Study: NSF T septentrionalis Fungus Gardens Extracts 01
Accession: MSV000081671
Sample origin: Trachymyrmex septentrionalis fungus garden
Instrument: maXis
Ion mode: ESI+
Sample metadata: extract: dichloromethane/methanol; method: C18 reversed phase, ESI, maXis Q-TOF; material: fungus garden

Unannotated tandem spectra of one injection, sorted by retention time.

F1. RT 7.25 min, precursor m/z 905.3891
high (> 50 %): 480.203. mid (15–50 %): 404.186	448.177	481.206. low (≤ 15 %): 228.064	341.196	382.205	383.209	405.191	406.193	415.164	449.185	450.176	476.288	482.202	498.195	523.479	565.203	577.513	605.163	636.009	788.538.

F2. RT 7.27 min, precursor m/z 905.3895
high (> 50 %): 404.185	480.203. mid (15–50 %): 382.203	405.191	448.176	449.182	481.201. low (≤ 15 %): 233.229	307.258	312.181	351.133	406.196	422.195	448.122	450.178	476.299	476.453	482.217	491.266	563.511	576.507	595.413.

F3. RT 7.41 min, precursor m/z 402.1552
high (> 50 %): 167.994. mid (15–50 %): 168.996	169.993	400.224. low (≤ 15 %): 170.057	176.056	189.042	191.141	213.951	245.118	247.107	259.158	276.058	285.152	297.062	304.145	304.226	307.206	355.226	359.144	399.310	400.322.

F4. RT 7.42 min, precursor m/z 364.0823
high (> 50 %): 236.201	260.018	286.034	364.080. mid (15–50 %): 218.190. low (≤ 15 %): 166.987	179.084	183.073	184.091	187.156	194.117	197.097	199.046	214.104	214.130	219.174	223.102	237.210	261.026	287.038	316.072	341.126.

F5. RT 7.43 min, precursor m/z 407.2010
high (> 50 %): 191.143	239.145	251.107	329.153. mid (15–50 %): 208.022	208.113	223.106	225.091	231.101	238.107	262.162	303.139	316.286	317.206	334.996. low (≤ 15 %): 205.067	207.075	248.211	302.215	304.151	392.332	405.199.

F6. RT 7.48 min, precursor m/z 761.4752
high (> 50 %): 462.192. mid (15–50 %): 418.203	463.194	589.516. low (≤ 15 %): 184.072	184.146	233.228	283.260	322.272	339.138	419.205	462.283	463.282	464.191	575.498	590.526	591.518	603.545	604.551	698.401.

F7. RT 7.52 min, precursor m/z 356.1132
high (> 50 %): 300.049	356.115. mid (15–50 %): 175.113	247.008	287.143	288.133	322.123. low (≤ 15 %): 166.984	176.117	191.146	194.827	197.098	201.129	248.052	255.213	257.076	268.080	295.044	309.216	319.211	325.332	353.362.

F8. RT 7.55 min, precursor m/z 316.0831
high (> 50 %): 260.020. mid (15–50 %): 168.995	233.017	261.022	262.012	316.085. low (≤ 15 %): 165.987	223.104	224.079	242.025	264.092	283.119	303.142.

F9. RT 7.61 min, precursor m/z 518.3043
high (> 50 %): 310.177	414.243. mid (15–50 %): 188.142	189.147	211.105	228.098	287.140	311.183	415.242. low (≤ 15 %): 199.965	229.111	235.110	249.151	254.114	308.201	328.128	332.160	333.237	337.190	351.236	391.208	423.316.

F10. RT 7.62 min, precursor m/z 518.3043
high (> 50 %): 188.142	310.181	414.247. mid (15–50 %): 190.080	204.134	209.096	216.140	228.102	254.114	287.144	309.267	325.140	336.193	415.243	440.256	477.223	518.310. low (≤ 15 %): 259.171	285.179	416.243	441.092	498.353.

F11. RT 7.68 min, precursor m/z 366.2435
high (> 50 %): 366.243. mid (15–50 %): 201.001	240.176	325.208	329.171	345.777. low (≤ 15 %): 191.102	198.951	202.169	274.185	308.202	350.212	353.267.

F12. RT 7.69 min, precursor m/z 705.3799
high (> 50 %): 705.381. low (≤ 15 %): 215.118	294.240	295.168	348.287	349.284	359.314	376.273	377.212	377.311	378.299	383.215	395.328	397.233	407.257	438.237	536.494	563.505	564.498	625.319	627.049	631.430.

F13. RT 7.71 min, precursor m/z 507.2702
high (> 50 %): 507.268. low (≤ 15 %): 181.102	191.067	191.995	192.989	202.031	211.130	228.069	234.127	243.004	246.928	249.111	250.121	257.041	259.007	260.008	274.979	328.116	412.213	425.990	427.332	428.001.

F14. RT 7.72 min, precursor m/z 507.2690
high (> 50 %): 507.270. mid (15–50 %): 249.113. low (≤ 15 %): 175.111	251.134	253.194	260.005	276.156	294.171	319.162	341.176	379.278	381.276	399.991	425.976	426.005	426.094	427.007	439.126	474.277	489.242	491.276	504.343.

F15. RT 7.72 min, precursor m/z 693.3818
high (> 50 %): 693.379. low (≤ 15 %): 184.073	233.089	243.232	249.156	279.098	297.279	301.032	329.179	356.122	377.307	389.056	395.341	411.354	421.284	535.330	549.496	550.502	551.500	552.515	575.510	654.865.

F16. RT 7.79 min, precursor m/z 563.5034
high (> 50 %): 282.281. mid (15–50 %): 200.202	283.280. low (≤ 15 %): 191.146	201.217	202.252	234.113	251.139	252.130	257.111	284.164	284.284	295.185	301.213	302.233	340.324	377.159	393.199	479.360	501.341	548.134	561.311.

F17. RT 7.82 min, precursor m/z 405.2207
high (> 50 %): 249.128	327.174. mid (15–50 %): 250.128	328.178. low (≤ 15 %): 168.997	183.145	194.105	196.088	197.101	207.110	209.094	219.010	219.087	221.096	222.105	222.135	225.140	231.113	234.105	284.144	366.417	390.267.

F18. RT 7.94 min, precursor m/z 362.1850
high (> 50 %): 303.115	312.139	362.184. mid (15–50 %): 189.069	207.075	215.185	216.083	233.152	248.115	257.121	268.295	282.293	285.100	314.133	324.245	331.065	340.325	360.362. low (≤ 15 %): 203.021	283.276	298.153	332.073.

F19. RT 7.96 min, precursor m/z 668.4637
high (> 50 %): 351.301	369.307	632.446	650.455	651.455. mid (15–50 %): 203.140	267.211	283.280	305.301	333.296	352.294	370.320	387.329	400.235	453.282	591.419	611.184	633.438	651.280	652.503. low (≤ 15 %): 334.316	482.253.

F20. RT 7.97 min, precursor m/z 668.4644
high (> 50 %): 351.301	650.450. mid (15–50 %): 352.287	369.314	632.445	651.463. low (≤ 15 %): 191.044	192.140	205.204	219.209	233.005	276.197	283.110	309.282	333.300	370.347	387.321	438.253	609.174	609.220	610.178	633.451.

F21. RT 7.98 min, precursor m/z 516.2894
high (> 50 %): 434.208. mid (15–50 %): 329.141	435.214	436.214	516.283. low (≤ 15 %): 176.964	191.146	219.105	251.235	256.147	263.116	330.085	331.166	336.255	353.266	365.313	391.198	434.278	436.174	437.229	488.294	506.356.

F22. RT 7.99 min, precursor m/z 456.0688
high (> 50 %): 207.004	289.083. mid (15–50 %): 179.994	255.096	256.099	272.057	290.084. low (≤ 15 %): 175.023	182.010	191.996	194.015	197.082	208.007	208.997	228.089	233.023	257.112	272.923	273.061	291.082	296.222	312.996.

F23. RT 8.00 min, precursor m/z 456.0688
high (> 50 %): 207.005	289.083. mid (15–50 %): 179.994	255.094	272.057	290.087. low (≤ 15 %): 176.042	181.000	182.010	191.994	192.998	194.006	208.010	209.000	227.063	228.081	256.103	257.106	273.059	274.050	291.084	312.994.

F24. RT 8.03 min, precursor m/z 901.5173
high (> 50 %): 211.134	255.158	401.217. mid (15–50 %): 173.081	217.109	229.145	311.216	339.180	402.220	439.266	445.241	483.291	629.350	673.372	901.518. low (≤ 15 %): 273.167	383.209	573.299	575.503	674.376	788.512	801.416.

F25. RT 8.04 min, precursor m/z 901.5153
high (> 50 %): 211.134	229.141	255.162	401.215	445.242	629.351	901.518. mid (15–50 %): 173.077	217.108	273.172	325.265	345.158	383.211	402.221	439.265	457.273	458.285	483.296. low (≤ 15 %): 256.164	339.173	801.418	857.494.

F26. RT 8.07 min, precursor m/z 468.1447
high (> 50 %): 364.083	468.145. mid (15–50 %): 260.020	365.087. low (≤ 15 %): 209.098	223.111	224.118	253.194	254.202	286.035	287.141	288.146	312.052	313.052	366.076	368.354	390.103	391.103.

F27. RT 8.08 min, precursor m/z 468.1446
high (> 50 %): 364.082	468.144. mid (15–50 %): 365.084. low (≤ 15 %): 209.097	223.115	224.123	253.196	260.022	286.037	287.040	287.143	288.146	299.193	311.291	312.053	366.082	367.078	368.350	369.356	390.099.

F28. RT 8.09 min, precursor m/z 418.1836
high (> 50 %): 191.144	418.184. mid (15–50 %): 268.078. low (≤ 15 %): 192.145	213.090	229.053	234.018	234.999	240.083	255.133	269.244	270.068	281.192	282.156	283.260	284.052	284.137	293.093	309.144	379.222	386.168	404.048.

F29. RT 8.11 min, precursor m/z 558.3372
high (> 50 %): 239.143	343.206. low (≤ 15 %): 188.077	191.143	194.009	228.088	236.156	240.168	241.147	252.167	265.158	276.189	283.256	285.139	332.332	340.922	341.320	344.226	369.287	391.214	407.280	443.202.

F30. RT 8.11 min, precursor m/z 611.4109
high (> 50 %): 611.411. low (≤ 15 %): 171.091	171.131	246.070	259.253	270.257	283.269	284.271	287.251	295.205	307.266	308.265	321.275	340.317	378.218	379.302	380.046	417.225	439.407	470.313	499.234	609.345.

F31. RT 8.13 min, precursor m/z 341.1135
high (> 50 %): 259.035. low (≤ 15 %): 175.137	206.102	226.054	227.059	260.039	261.030	341.112.

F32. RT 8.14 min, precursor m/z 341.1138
high (> 50 %): 259.037. mid (15–50 %): 226.057. low (≤ 15 %): 175.135	206.102	225.050	227.062	260.037	261.031	266.078.

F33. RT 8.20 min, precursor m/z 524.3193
high (> 50 %): 184.081. mid (15–50 %): 334.184. low (≤ 15 %): 191.146	203.142	223.097	261.216	264.150	266.067	283.212	283.260	304.210	324.150	325.217	340.171	342.111	346.226	348.220	356.960	390.803	441.198	463.180	522.351.

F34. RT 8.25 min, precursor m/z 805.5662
high (> 50 %): 382.309. mid (15–50 %): 383.314. low (≤ 15 %): 384.317	424.265	425.287	426.292.

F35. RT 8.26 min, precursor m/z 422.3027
high (> 50 %): 404.294	422.305. mid (15–50 %): 251.150	405.291. low (≤ 15 %): 171.143	171.166	172.141	172.200	193.103	219.033	224.110	225.126	252.147	266.161	275.138	329.183	344.171	357.144	364.073	404.174	404.384	420.141.

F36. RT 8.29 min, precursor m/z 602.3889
high (> 50 %): 413.219	585.367. mid (15–50 %): 239.144	414.213	586.364. low (≤ 15 %): 201.139	211.137	217.159	221.088	255.188	277.065	303.190	307.259	309.270	333.177	356.101	379.194	415.216	423.279	431.233	432.237	465.436.

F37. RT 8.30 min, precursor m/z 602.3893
high (> 50 %): 413.216	585.362	586.368. mid (15–50 %): 229.143	239.142	357.177	431.235. low (≤ 15 %): 192.152	210.182	211.132	225.138	230.145	240.155	253.092	266.251	356.085	406.204	414.216	435.222	480.157	490.133	587.370.

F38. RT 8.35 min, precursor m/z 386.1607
high (> 50 %): 260.020	386.158. mid (15–50 %): 261.019. low (≤ 15 %): 168.021	177.131	187.150	188.154	200.152	208.021	225.166	232.165	238.219	243.173	262.012	272.166	282.919	314.095	329.241	344.335	345.200	372.153	384.361.

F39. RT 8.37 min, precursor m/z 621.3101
high (> 50 %): 621.308. mid (15–50 %): 433.151	565.246. low (≤ 15 %): 177.162	207.171	239.039	253.151	255.113	262.040	277.070	284.041	301.167	352.283	422.274	459.197	512.241	539.987	561.483	566.251	567.259	581.280	603.375.

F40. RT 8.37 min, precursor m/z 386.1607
high (> 50 %): 260.018	386.161. mid (15–50 %): 300.047. low (≤ 15 %): 168.989	184.155	206.171	207.084	233.169	261.025	282.275	286.033	296.160	301.243	314.996	317.100	320.088	324.323	369.172	369.289	384.327.

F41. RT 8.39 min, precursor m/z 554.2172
high (> 50 %): 191.143. mid (15–50 %): 387.235	554.223. low (≤ 15 %): 177.093	183.142	193.152	207.027	227.134	238.130	240.155	267.007	283.166	364.083	369.229	373.227	379.046	388.236	404.113	448.236	450.154	451.160	521.198.

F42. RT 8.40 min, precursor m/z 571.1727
high (> 50 %): 399.025	404.189	571.173. mid (15–50 %): 405.193. low (≤ 15 %): 189.048	190.974	216.134	235.132	265.276	294.091	298.157	331.225	368.352	369.362	377.046	391.287	395.691	401.025	417.040	523.245	568.439	569.450.

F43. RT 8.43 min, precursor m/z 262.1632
high (> 50 %): 262.161. low (≤ 15 %): 205.106.

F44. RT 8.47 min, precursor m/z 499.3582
high (> 50 %): 499.359. low (≤ 15 %): 190.121	199.963	213.071	223.105	236.127	239.138	257.226	265.163	283.258	299.196	308.126	333.221	335.221	343.205	397.277	418.264	451.233	459.250	463.424	466.219	497.491.

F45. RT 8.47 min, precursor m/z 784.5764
high (> 50 %): 309.278. mid (15–50 %): 195.003. low (≤ 15 %): 184.072	196.001	291.008	304.131	307.180	310.277	311.288	353.299	401.223	441.362	483.200	523.281	589.520	611.491	613.301	721.544	740.488	781.479	782.494	782.545.

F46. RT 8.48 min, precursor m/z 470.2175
high (> 50 %): 167.995. mid (15–50 %): 201.160. low (≤ 15 %): 168.995	169.988	213.161	214.069	222.007	227.178	231.017	234.132	236.012	258.044	262.221	309.186	309.285	311.311	312.092	332.111	354.275	368.353	468.446	470.211.

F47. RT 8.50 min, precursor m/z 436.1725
high (> 50 %): 332.112	358.126	436.172. mid (15–50 %): 223.113	301.159	333.112	359.130. low (≤ 15 %): 179.086	181.101	207.116	224.116	226.064	228.043	254.062	255.064	272.070	296.106	302.166	334.111	343.097	360.125	361.132.

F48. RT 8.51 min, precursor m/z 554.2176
high (> 50 %): 239.143. mid (15–50 %): 225.043	240.146	299.063	355.073. low (≤ 15 %): 223.065	225.094	227.021	268.982	281.053	285.011	286.013	287.018	300.058	316.082	356.067	356.117	357.066	359.032	498.153	499.157	554.218.

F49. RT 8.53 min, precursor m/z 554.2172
high (> 50 %): 239.143. mid (15–50 %): 223.064	225.046	285.010	299.061	355.072. low (≤ 15 %): 226.042	227.037	240.146	267.001	268.978	281.052	286.018	287.007	300.058	301.062	316.079	356.066	356.110	373.077	498.158	554.218.

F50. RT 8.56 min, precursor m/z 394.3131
high (> 50 %): 295.209	312.194. mid (15–50 %): 313.200	360.327. low (≤ 15 %): 197.177	206.005	219.154	224.068	261.221	264.153	266.247	276.223	276.272	284.210	296.160	296.210	305.174	313.235	329.318	337.254	354.201	357.166.

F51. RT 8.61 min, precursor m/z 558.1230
high (> 50 %): 558.120. mid (15–50 %): 181.065	182.005	201.114	212.025	225.045	255.048	271.146	303.097	328.105	406.194	555.314. low (≤ 15 %): 225.994	228.090	274.126	284.052	299.142	306.207	328.187	333.128	400.104	455.053.

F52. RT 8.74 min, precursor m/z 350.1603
high (> 50 %): 167.993. low (≤ 15 %): 168.998	169.019	170.000	240.253	245.224	270.268	321.225.

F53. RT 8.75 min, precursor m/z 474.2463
high (> 50 %): 191.143	418.182	474.244. mid (15–50 %): 173.135	419.187. low (≤ 15 %): 183.078	192.145	202.081	207.125	211.114	225.126	226.126	268.185	270.091	281.195	310.221	324.143	325.138	326.130	403.223	420.193	457.360.

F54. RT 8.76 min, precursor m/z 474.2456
high (> 50 %): 418.182. mid (15–50 %): 191.144	419.186	474.249. low (≤ 15 %): 173.130	174.129	192.102	192.150	193.148	211.113	225.132	228.051	279.186	280.079	310.182	318.173	323.236	324.130	341.834	389.279	420.180	420.231.

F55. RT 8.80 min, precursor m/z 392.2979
high (> 50 %): 195.121. mid (15–50 %): 196.122	207.121	275.186	293.196. low (≤ 15 %): 181.019	185.137	209.115	214.085	249.164	263.128	263.956	276.193	292.206	294.199	295.212	306.136	312.149	341.318	360.339	376.296	389.254.

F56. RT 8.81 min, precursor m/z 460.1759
high (> 50 %): 237.127. mid (15–50 %): 209.134	293.189	356.116. low (≤ 15 %): 209.097	210.135	215.143	222.104	223.112	235.109	236.120	238.130	239.137	249.124	279.174	294.193	295.193	357.119	358.126	402.093	458.468	460.176.

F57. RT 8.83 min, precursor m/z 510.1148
high (> 50 %): 343.132. mid (15–50 %): 176.149	177.151	227.069	310.150	345.125	391.201. low (≤ 15 %): 189.171	205.158	216.000	251.163	257.144	262.057	313.162	318.202	343.279	344.227	394.027	445.432	449.204	493.469	507.229.

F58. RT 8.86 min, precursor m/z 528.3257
high (> 50 %): 209.134	362.066. mid (15–50 %): 363.069. low (≤ 15 %): 167.091	181.068	181.096	182.075	195.078	196.101	204.145	210.137	213.171	251.142	261.217	288.148	330.200	355.202	356.213	360.340	364.062	405.218	508.407.

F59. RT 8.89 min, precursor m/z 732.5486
high (> 50 %): 563.504	573.490	589.516	591.533. mid (15–50 %): 239.235	375.292	564.510	574.493	577.520	590.527	592.540. low (≤ 15 %): 251.244	265.250	266.258	311.260	313.264	324.288	369.181	575.492	592.452	593.514	593.542.

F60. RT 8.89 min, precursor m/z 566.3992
high (> 50 %): 191.142	239.142	399.270. mid (15–50 %): 191.221	192.146	197.078	208.086	240.148	267.105	292.149	295.205	309.287	351.266	401.241	426.230	504.332	564.347. low (≤ 15 %): 224.117	226.151	400.269	429.170	485.360.

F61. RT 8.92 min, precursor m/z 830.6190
high (> 50 %): 311.293. mid (15–50 %): 312.295. low (≤ 15 %): 177.119	194.997	222.140	263.130	264.277	294.317	343.175	355.318	357.118	367.012	391.269	456.261	525.300	564.524	603.533	641.360	642.360	813.505	814.495	828.950.

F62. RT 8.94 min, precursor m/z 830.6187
high (> 50 %): 311.294	641.360	813.503. mid (15–50 %): 312.303	413.217	642.357	659.353	814.507. low (≤ 15 %): 173.135	211.135	230.188	247.174	298.969	330.216	355.319	391.298	398.237	435.180	511.292	563.492	585.369	664.550.

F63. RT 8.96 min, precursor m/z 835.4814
high (> 50 %): 835.480. low (≤ 15 %): 185.078	603.543	604.538	642.362	643.357	663.351	814.503	815.503.
